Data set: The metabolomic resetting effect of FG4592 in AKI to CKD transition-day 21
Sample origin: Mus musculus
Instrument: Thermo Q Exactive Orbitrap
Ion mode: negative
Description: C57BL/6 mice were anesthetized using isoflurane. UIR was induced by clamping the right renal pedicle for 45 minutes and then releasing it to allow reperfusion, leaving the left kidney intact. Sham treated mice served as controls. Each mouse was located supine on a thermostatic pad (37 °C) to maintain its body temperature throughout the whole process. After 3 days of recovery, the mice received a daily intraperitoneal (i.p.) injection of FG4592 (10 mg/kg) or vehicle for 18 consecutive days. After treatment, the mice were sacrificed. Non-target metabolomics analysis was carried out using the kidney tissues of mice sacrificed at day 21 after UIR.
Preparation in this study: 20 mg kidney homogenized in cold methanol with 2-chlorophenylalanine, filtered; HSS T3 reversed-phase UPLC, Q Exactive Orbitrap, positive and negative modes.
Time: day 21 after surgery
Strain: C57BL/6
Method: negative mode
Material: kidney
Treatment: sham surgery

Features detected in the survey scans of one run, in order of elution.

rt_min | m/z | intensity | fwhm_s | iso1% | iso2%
10.53 | 283.062 | 1.7e5 | 3 | - | -
10.53 | 280.983 | 6.2e4 | 5 | - | -
10.53 | 115.058 | 3.0e4 | 7 | - | -
10.53 | 197.045 | 2.8e4 | 6 | - | -
10.53 | 198.113 | 2.6e4 | 8 | - | -
10.54 | 344.980 | 9.1e4 | 4 | - | -
10.54 | 251.096 | 5.3e4 | 5 | - | -
10.54 | 285.135 | 3.1e4 | 5 | - | -
10.54 | 201.124 | 2.7e4 | 8 | - | -
10.55 | 252.161 | 1.2e5 | 7 | 16 | -
10.55 | 152.045 | 4.0e4 | 31 | - | -
10.56 | 134.895 | 9.8e4 | 9 | - | -
10.56 | 403.190 | 7.5e4 | 3 | - | -
10.57 | 150.000 | 3.3e5 | 4 | 8 | 6
10.57 | 309.208 | 2.7e4 | 26 | - | -
10.58 | 118.050 | 3.1e5 | 9 | - | -
10.58 | 228.160 | 1.0e5 | 4 | - | -
10.58 | 327.076 | 4.0e4 | 4 | - | -
10.58 | 362.077 | 3.3e4 | 4 | - | -
10.58 | 247.134 | 3.2e4 | 15 | - | -
10.58 | 146.081 | 2.6e4 | 23 | - | -
10.59 | 135.894 | 4.9e5 | 40 | - | -
10.59 | 125.899 | 3.8e4 | 3 | - | -
10.59 | 242.078 | 2.6e4 | 22 | - | -
10.59 | 136.998 | 3.7e5 | 6 | - | -
10.59 | 145.050 | 1.5e5 | 181 | - | -
10.59 | 229.144 | 2.9e4 | 26 | - | -
10.59 | 274.881 | 2.7e4 | 15 | - | -
10.61 | 360.186 | 8.4e4 | 5 | - | -
10.61 | 290.140 | 7.8e4 | 4 | - | -
10.61 | 163.003 | 2.9e4 | 15 | - | -
10.62 | 124.039 | 3.6e5 | 2 | - | -
10.62 | 239.165 | 5.0e4 | 11 | - | -
10.62 | 135.011 | 3.5e4 | 40 | - | -
10.63 | 115.919 | 3.5e5 | 5 | - | -
10.63 | 211.134 | 7.8e4 | 11 | - | -
10.64 | 114.055 | 3.1e5 | 120 | - | -
10.64 | 102.955 | 5.8e4 | 61 | - | -
10.64 | 277.073 | 5.1e4 | 4 | - | -
10.64 | 248.961 | 3.5e4 | 65 | - | -
